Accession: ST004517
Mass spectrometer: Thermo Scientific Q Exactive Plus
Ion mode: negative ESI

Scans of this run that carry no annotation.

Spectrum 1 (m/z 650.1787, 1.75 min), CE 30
MZ: 61.988
Intensity: 1.000

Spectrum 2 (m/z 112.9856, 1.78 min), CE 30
MZ: 57.849,74.099
Intensity: 0.897,1.000

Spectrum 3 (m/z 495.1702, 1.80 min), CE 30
MZ: 61.988
Intensity: 1.000

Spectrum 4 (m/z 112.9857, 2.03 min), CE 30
MZ: 50.396,59.843
Intensity: 1.000,0.896

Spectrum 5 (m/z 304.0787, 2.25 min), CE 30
MZ: 61.988
Intensity: 1.000

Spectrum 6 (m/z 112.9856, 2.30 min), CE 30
MZ: 64.707,94.467
Intensity: 1.000,0.848

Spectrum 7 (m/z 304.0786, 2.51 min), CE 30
MZ: 61.988
Intensity: 1.000

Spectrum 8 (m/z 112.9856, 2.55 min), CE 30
MZ: 54.906,61.877,97.019,97.440
Intensity: 1.000,0.841,0.846,0.770

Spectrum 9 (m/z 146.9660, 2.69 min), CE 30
MZ: 61.988,102.948
Intensity: 1.000,0.102

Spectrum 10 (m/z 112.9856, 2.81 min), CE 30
MZ: 61.706,63.832,107.906
Intensity: 0.953,1.000,0.954

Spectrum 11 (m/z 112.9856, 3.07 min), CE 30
MZ: 74.994,82.324,82.924,85.117
Intensity: 0.947,1.000,0.913,0.991

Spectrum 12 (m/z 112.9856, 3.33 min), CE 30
MZ: 53.797,54.627,96.332,97.440,103.939,104.224
Intensity: 0.868,0.905,1.000,0.993,0.946,0.880

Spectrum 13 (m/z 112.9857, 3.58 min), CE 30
MZ: 51.491,55.054,66.207
Intensity: 0.925,0.970,1.000

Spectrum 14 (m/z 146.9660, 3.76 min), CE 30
MZ: 58.959,61.988,87.925,102.949,123.946
Intensity: 0.053,1.000,0.138,0.343,0.048

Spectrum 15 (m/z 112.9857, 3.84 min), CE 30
MZ: 72.066,73.529
Intensity: 1.000,0.704

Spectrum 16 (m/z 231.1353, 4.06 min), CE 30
MZ: 99.926,115.921,151.040,161.001,175.943,187.942
Intensity: 0.948,0.649,1.000,0.395,0.572,0.405

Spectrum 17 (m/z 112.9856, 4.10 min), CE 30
MZ: 55.664,77.686
Intensity: 0.903,1.000

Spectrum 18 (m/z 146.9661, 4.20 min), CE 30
MZ: 61.988,87.925,102.949,123.946
Intensity: 1.000,0.066,0.208,0.065

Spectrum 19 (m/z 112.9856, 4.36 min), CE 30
MZ: 59.454,72.527,90.290
Intensity: 0.927,0.847,1.000

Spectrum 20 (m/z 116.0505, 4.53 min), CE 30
MZ: 58.616,95.840,102.699
Intensity: 0.847,1.000,0.874

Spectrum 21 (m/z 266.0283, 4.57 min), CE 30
MZ: 61.988,135.045,163.040,181.051,266.028
Intensity: 1.000,0.068,0.113,0.411,0.175

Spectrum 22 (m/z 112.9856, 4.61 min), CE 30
MZ: 55.845,56.748,72.974,75.427,75.572,76.389,79.067,89.422,101.908
Intensity: 0.810,0.804,0.748,0.828,0.729,0.826,1.000,0.803,0.905

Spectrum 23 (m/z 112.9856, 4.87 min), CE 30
MZ: 68.797,80.059,81.655,97.437,97.442
Intensity: 1.000,0.280,0.274,0.445,0.574

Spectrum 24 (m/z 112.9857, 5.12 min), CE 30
MZ: 78.054,97.931
Intensity: 1.000,0.847

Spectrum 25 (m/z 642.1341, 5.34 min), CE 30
MZ: 160.041,162.056,188.035,206.046,207.049,228.028,435.079
Intensity: 0.054,0.360,0.042,1.000,0.064,0.106,0.712

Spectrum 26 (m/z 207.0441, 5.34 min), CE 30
MZ: 161.044,162.056,163.059,189.039
Intensity: 0.112,0.133,1.000,0.082

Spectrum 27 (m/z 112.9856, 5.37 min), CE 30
MZ: 53.367,56.836,62.086,68.205,97.437,97.443,98.570
Intensity: 0.157,0.169,0.169,1.000,0.427,0.346,0.211

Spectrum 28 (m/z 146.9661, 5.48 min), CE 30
MZ: 61.988,87.925,102.949,123.946
Intensity: 1.000,0.055,0.158,0.058

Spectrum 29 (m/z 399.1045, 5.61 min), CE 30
MZ: 61.988,381.176
Intensity: 1.000,0.049

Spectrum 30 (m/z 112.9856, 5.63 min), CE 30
MZ: 61.070,69.693,92.129,97.438
Intensity: 0.481,1.000,0.590,0.563

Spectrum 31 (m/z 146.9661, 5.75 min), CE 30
MZ: 61.988,87.925,102.949
Intensity: 1.000,0.051,0.158

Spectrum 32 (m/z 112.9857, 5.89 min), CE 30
MZ: 70.743,99.187
Intensity: 1.000,0.916

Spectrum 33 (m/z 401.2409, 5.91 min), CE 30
MZ: 61.988
Intensity: 1.000

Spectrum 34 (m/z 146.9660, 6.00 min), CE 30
MZ: 61.988,87.925,102.949,123.946
Intensity: 1.000,0.040,0.144,0.046

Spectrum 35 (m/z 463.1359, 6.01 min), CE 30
MZ: 61.988
Intensity: 1.000

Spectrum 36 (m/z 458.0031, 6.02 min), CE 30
MZ: 61.988,67.995
Intensity: 1.000,0.055

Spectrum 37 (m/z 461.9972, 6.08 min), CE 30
MZ: 61.988
Intensity: 1.000

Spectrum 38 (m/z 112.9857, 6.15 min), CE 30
MZ: 55.014,57.264,57.360,73.233,109.215
Intensity: 0.882,1.000,0.911,0.888,0.992

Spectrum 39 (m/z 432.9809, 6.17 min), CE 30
MZ: 68.051,68.056,249.013,255.068,395.007,397.005,432.981
Intensity: 0.153,0.368,0.098,0.075,0.267,0.642,1.000

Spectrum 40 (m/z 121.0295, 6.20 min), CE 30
MZ: 61.487,62.277,68.062,77.309,93.190,97.438
Intensity: 0.135,0.149,1.000,0.132,0.161,0.408
